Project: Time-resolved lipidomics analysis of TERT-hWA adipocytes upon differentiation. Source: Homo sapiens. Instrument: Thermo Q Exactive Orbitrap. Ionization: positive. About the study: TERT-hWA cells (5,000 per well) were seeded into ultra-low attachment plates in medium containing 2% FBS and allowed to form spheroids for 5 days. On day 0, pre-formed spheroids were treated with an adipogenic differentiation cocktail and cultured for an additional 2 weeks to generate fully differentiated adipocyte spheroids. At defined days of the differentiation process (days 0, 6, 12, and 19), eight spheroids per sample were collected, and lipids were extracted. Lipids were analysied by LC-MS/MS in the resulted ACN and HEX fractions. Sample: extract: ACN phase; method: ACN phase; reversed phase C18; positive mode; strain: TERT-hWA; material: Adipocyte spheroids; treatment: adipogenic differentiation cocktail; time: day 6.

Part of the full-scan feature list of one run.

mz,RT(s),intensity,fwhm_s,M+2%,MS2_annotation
344.2282,46,1.1e6,11,-,
624.8480,46,9.9e5,10,-,
388.2543,46,9.9e5,11,-,
393.2096,46,9.4e5,8,-,
432.2809,46,8.8e5,10,-,
476.3070,46,7.1e5,8,-,
437.2363,46,7.0e5,8,-,
481.2622,46,6.0e5,8,-,
262.2014,46,5.7e5,8,-,
520.3334,46,5.3e5,8,-,
280.1737,46,4.2e5,13,-,
310.9128,46,4.1e5,13,-,
284.1843,46,3.9e5,16,-,
564.3596,46,3.4e5,8,-,
378.9008,46,3.3e5,13,-,
292.2119,46,3.0e5,13,-,
279.1772,46,2.9e5,10,-,
330.1891,46,2.9e5,13,-,
363.1626,46,2.7e5,8,-,
300.2019,49,1.1e6,11,-,
289.1262,49,8.5e5,8,-,
259.1939,49,8.2e5,10,-,
319.1730,49,5.4e5,8,-,
306.1258,49,5.3e5,8,-,
256.1758,49,5.1e5,11,-,
259.1154,49,3.4e5,8,-,
283.1755,49,2.9e5,11,-,
362.2415,49,2.7e5,13,-,
457.2776,49,2.3e5,21,-,
261.0752,51,4.1e6,8,-,
273.1675,51,2.9e6,11,-,
267.1569,51,1.8e6,16,-,
257.2226,51,1.1e6,8,-,
269.1362,51,1.0e6,19,-,
331.2094,51,6.9e5,13,-,
301.1412,51,6.0e5,21,-,
257.1362,51,5.3e5,13,-,
285.1675,51,5.2e5,8,-,
309.1674,51,3.6e5,8,-,
335.1255,51,3.3e5,24,-,
286.1268,51,3.3e5,8,-,
259.1519,51,3.0e5,13,-,
351.0997,51,2.8e5,24,-,
317.1743,51,2.8e5,8,-,
265.1415,51,2.6e5,21,-,
295.1518,51,2.6e5,19,-,
367.1327,51,2.6e5,8,-,
251.1257,51,2.5e5,16,-,
346.1839,51,2.4e5,8,-,
284.2070,51,2.1e5,16,-,
253.1413,51,2.1e5,19,-,
283.1310,51,1.9e5,8,-,
299.1104,54,1.4e6,11,-,C12H20O7 [M+Na]+
268.1770,54,1.3e6,11,-,
251.1856,54,1.0e6,11,-,C12H27O5+
255.1569,54,6.5e5,11,-,
268.2121,54,4.2e5,8,-,
300.1420,54,4.2e5,8,-,
252.2173,54,3.7e5,8,-,
277.1285,54,3.5e5,16,-,
315.1779,54,2.8e5,16,-,
384.2960,54,2.6e5,8,-,
293.1726,54,2.4e5,16,-,
315.0843,54,2.3e5,8,-,
298.2228,54,1.7e5,11,-,
265.1889,57,2.1e6,8,-,
261.1103,57,1.8e6,11,-,
451.1650,57,1.2e6,11,-,
468.1918,57,1.2e6,11,-,
473.1471,57,5.6e5,11,-,
330.1525,57,3.7e5,8,-,
377.2301,57,1.8e5,14,-,
299.2695,60,1.7e6,8,-,C17H35N2O2+
279.0935,60,6.5e5,11,-,
379.2457,60,5.6e5,11,-,
299.1831,60,2.8e5,14,-,
277.1777,62,7.7e5,11,-,
323.1467,62,3.9e5,8,-,
300.2535,62,3.6e5,11,-,
317.1361,62,3.3e5,16,-,
272.1858,62,2.9e5,11,-,C14H26NO4+
300.2168,62,1.8e5,14,-,
327.0082,65,1.1e6,11,-,
329.0052,65,1.0e6,11,-,
318.1913,65,8.4e5,11,-,C15H28NO6+
372.0662,65,7.2e5,11,-,
374.0631,65,6.7e5,11,-,
375.3371,65,4.6e5,8,-,C24H43N2O+
331.0022,65,3.5e5,11,-,
453.1681,65,2.7e5,14,-,
346.2225,65,2.3e5,11,-,
460.2696,68,3.8e6,11,-,
432.2385,68,2.7e6,8,-,
415.2117,68,1.2e6,11,-,
271.1882,68,3.3e5,11,-,
437.1937,68,2.8e5,11,-,
311.1849,68,1.8e5,14,-,
266.2327,68,1.7e5,8,-,C13H32NO4+
260.1759,71,3.2e5,8,-,
321.2425,73,6.4e5,11,-,C20H33O3+
